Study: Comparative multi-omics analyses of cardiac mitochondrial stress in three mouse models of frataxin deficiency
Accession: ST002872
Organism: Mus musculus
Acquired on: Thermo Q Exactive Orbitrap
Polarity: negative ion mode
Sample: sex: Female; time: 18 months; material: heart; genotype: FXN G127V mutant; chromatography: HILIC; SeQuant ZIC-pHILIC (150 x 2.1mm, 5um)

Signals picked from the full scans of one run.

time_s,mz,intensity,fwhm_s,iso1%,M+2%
17,128.018,1.9e4,18,-,-
20,149.989,9.0e4,12,-,-
20,119.025,2.2e4,25,-,-
20,148.044,1.6e4,34,-,-
21,112.048,3.3e4,53,-,-
21,150.005,2.1e4,45,-,-
21,151.008,2.1e4,38,-,-
21,107.956,2.0e4,25,-,-
21,170.011,1.6e4,22,-,-
22,174.019,1.7e4,46,-,-
22,173.035,1.6e4,13,-,-
26,108.020,1.9e4,96,-,-
26,316.921,1.6e4,30,-,-
28,136.051,2.0e4,83,-,-
28,195.077,1.8e4,16,-,-
28,187.015,1.6e4,96,-,-
28,393.093,1.5e4,8,-,-
29,183.077,1.6e4,98,-,-
30,218.046,1.5e4,38,-,-
32,109.001,4.7e4,38,-,-
32,128.031,2.6e4,25,-,-
32,125.900,2.5e4,12,-,-
33,82.030,2.0e4,37,-,-
33,303.037,1.8e4,37,-,-
34,177.048,1.9e4,13,-,-
36,112.988,2.9e4,82,-,-
36,148.999,1.8e4,67,-,-
36,225.040,1.6e4,83,-,-
37,169.014,1.5e4,8,-,-
37,179.014,1.5e4,30,-,-
38,109.006,9.2e4,5,-,-
38,119.025,1.5e4,11,-,-
39,183.030,1.5e4,13,-,-
41,128.040,2.6e4,20,-,-
41,177.047,1.7e4,13,-,-
42,393.093,1.7e4,12,-,-
43,127.034,1.6e4,12,-,-
43,199.097,1.6e4,9,-,-
45,114.936,1.7e5,104,-,-
45,125.900,2.3e4,13,-,-
45,417.322,1.5e4,42,-,-
46,109.001,5.1e4,41,-,-
46,119.025,1.8e4,32,-,-
46,170.011,1.6e4,8,-,-
47,113.027,1.8e4,63,-,-
51,112.023,3.0e4,24,-,-
53,177.048,1.9e4,13,-,-
54,112.048,2.1e4,5,-,-
54,289.902,2.0e4,83,-,-
55,154.026,5.3e4,65,-,-
55,173.057,1.5e4,53,-,-
58,146.013,1.7e4,44,-,-
59,125.900,2.4e4,13,-,-
59,106.981,1.6e4,25,-,-
59,193.014,1.6e4,33,-,-
62,199.134,1.6e4,18,-,-
62,166.993,1.5e4,24,-,-
65,121.041,4.2e4,13,-,-
70,112.048,2.8e4,28,-,-
71,125.900,2.2e4,17,-,-
71,112.012,1.5e4,29,-,-
72,213.067,1.7e4,51,-,-
72,107.956,1.6e4,28,-,-
74,135.031,2.7e4,22,-,-
75,187.072,1.9e4,28,-,-
75,119.025,1.7e4,14,-,-
76,112.023,2.8e4,87,-,-
76,149.977,1.7e4,58,-,-
78,121.041,3.6e4,11,-,-
78,209.045,1.8e4,21,-,-
78,82.030,1.8e4,45,-,-
78,199.097,1.6e4,29,-,-
79,109.000,4.8e4,51,-,-
79,128.030,2.8e4,24,-,-
79,151.008,1.8e4,26,-,-
79,154.023,1.5e4,44,-,-
79,239.067,1.5e4,47,-,-
80,150.044,1.8e4,20,-,-
82,121.041,3.3e4,9,-,-
83,91.029,1.7e4,12,-,-
84,109.008,4.8e4,70,-,-
84,125.900,2.9e4,25,-,-
84,177.048,2.0e4,24,-,-
84,151.021,1.5e4,22,-,-
86,107.956,1.7e4,11,-,-
87,199.097,1.7e4,17,-,-
88,150.004,1.9e4,51,-,-
88,235.046,1.5e4,21,-,-
90,119.025,2.0e4,8,-,-
90,151.008,1.8e4,20,-,-
90,162.982,1.7e4,37,-,-
90,157.014,1.6e4,75,-,-
91,121.041,3.2e4,8,-,-
91,177.048,1.9e4,15,-,-
91,118.969,1.9e4,93,-,-
91,117.075,1.5e4,40,-,-
92,133.014,1.6e5,5,-,-
92,132.030,1.4e5,5,-,-
94,177.032,2.9e4,34,-,-
94,112.048,2.0e4,13,-,-
94,177.034,1.7e4,30,-,-
94,303.037,1.5e4,19,-,-
95,92.928,5.6e4,88,-,-
95,128.030,2.5e4,213,-,-
95,232.046,1.5e4,32,-,-
98,177.048,2.3e4,12,-,-
98,151.021,1.7e4,11,-,-
98,183.030,1.5e4,13,-,-
99,156.965,1.5e4,20,-,-
99,128.018,1.4e4,9,-,-
100,125.900,1.8e4,8,-,-
100,160.999,1.6e4,19,-,-
103,110.001,4.7e4,217,-,-
104,94.925,3.4e4,80,-,-
104,135.031,2.4e4,22,-,-
104,152.884,1.5e4,41,-,-
106,164.994,1.9e4,76,-,-
106,108.997,1.6e4,55,-,-
107,154.993,2.2e4,55,-,-
107,151.008,1.6e4,9,-,-
108,167.837,5.1e4,21,-,-
108,169.834,4.6e4,21,-,-
108,545.047,4.1e4,10,-,-
108,807.212,2.7e4,5,-,-
108,171.831,2.3e4,35,-,-
109,182.930,5.1e4,6,-,-
109,695.311,4.1e4,9,-,-
109,121.041,3.5e4,24,-,-
109,421.226,3.4e4,10,-,-
109,589.124,2.4e4,9,-,-
109,889.609,2.3e4,8,-,-
109,743.200,2.3e4,6,-,-
109,947.649,2.2e4,6,-,-
109,170.833,2.1e4,14,-,-
109,132.868,1.8e4,9,-,-
109,205.072,1.6e4,22,-,-
109,172.830,1.5e4,5,-,-
111,525.111,9.2e4,9,17,-
111,831.568,2.8e4,5,-,-
111,112.988,2.2e4,5,-,-
111,112.048,1.9e4,10,-,-
111,465.304,1.9e4,5,-,-
111,140.072,1.8e4,45,-,-
111,137.967,1.5e4,13,-,-
112,165.041,1.5e5,16,-,-
112,350.125,1.3e5,17,14,-
112,393.278,1.3e5,10,23,33
112,481.035,7.3e4,10,-,-
112,321.211,4.4e4,10,-,-
113,417.022,9.4e4,10,-,-
113,323.106,8.0e4,16,-,-
113,403.306,7.9e4,12,28,-
113,412.966,5.7e4,10,-,-
113,353.200,4.7e4,11,-,-
113,368.976,4.1e4,7,-,-
113,465.040,3.6e4,9,-,-
113,79.956,3.3e4,6,-,-
113,329.047,2.7e4,7,-,-
113,437.118,2.7e4,7,-,-
113,125.900,2.0e4,15,-,-
114,599.401,1.1e5,10,25,-
114,313.078,8.5e4,19,-,-
114,339.200,8.1e4,10,-,-
114,397.226,3.0e4,11,-,-
114,657.443,2.7e4,10,-,-
114,239.140,2.1e4,102,-,-
116,239.060,1.6e5,24,-,-
116,353.010,9.8e4,9,-,-
116,401.027,6.9e4,9,-,-
116,96.959,6.9e4,6,-,-
116,279.164,5.6e4,10,-,-
116,349.130,4.6e4,12,-,-
116,365.073,4.1e4,7,-,-
116,367.212,3.8e4,12,-,-
116,576.361,3.5e4,7,-,-
116,410.221,3.2e4,7,-,-
116,693.123,3.2e4,6,-,-
116,329.248,2.6e4,14,-,-
116,441.252,1.8e4,7,-,-
117,553.285,1.6e5,11,27,-
117,309.174,1.1e5,11,-,-
117,347.151,7.6e4,11,-,-
117,445.199,7.4e4,11,-,-
117,445.186,4.4e4,12,-,-
117,305.140,3.8e4,11,-,-
117,386.237,3.4e4,10,-,-
117,323.169,2.7e4,10,-,-
117,589.356,2.6e4,7,-,-
117,507.101,2.3e4,10,-,-
117,119.976,2.1e4,12,-,-
117,363.125,2.0e4,5,-,-
118,141.019,6.9e4,17,-,-
118,251.132,6.9e4,7,-,-
118,79.956,4.9e4,6,-,-
118,443.088,4.0e4,10,-,-
118,223.028,3.4e4,27,-,-
118,95.951,2.8e4,7,-,-
118,240.059,2.5e4,19,-,-
119,333.074,9.7e4,10,-,-
119,237.117,9.3e4,7,-,-
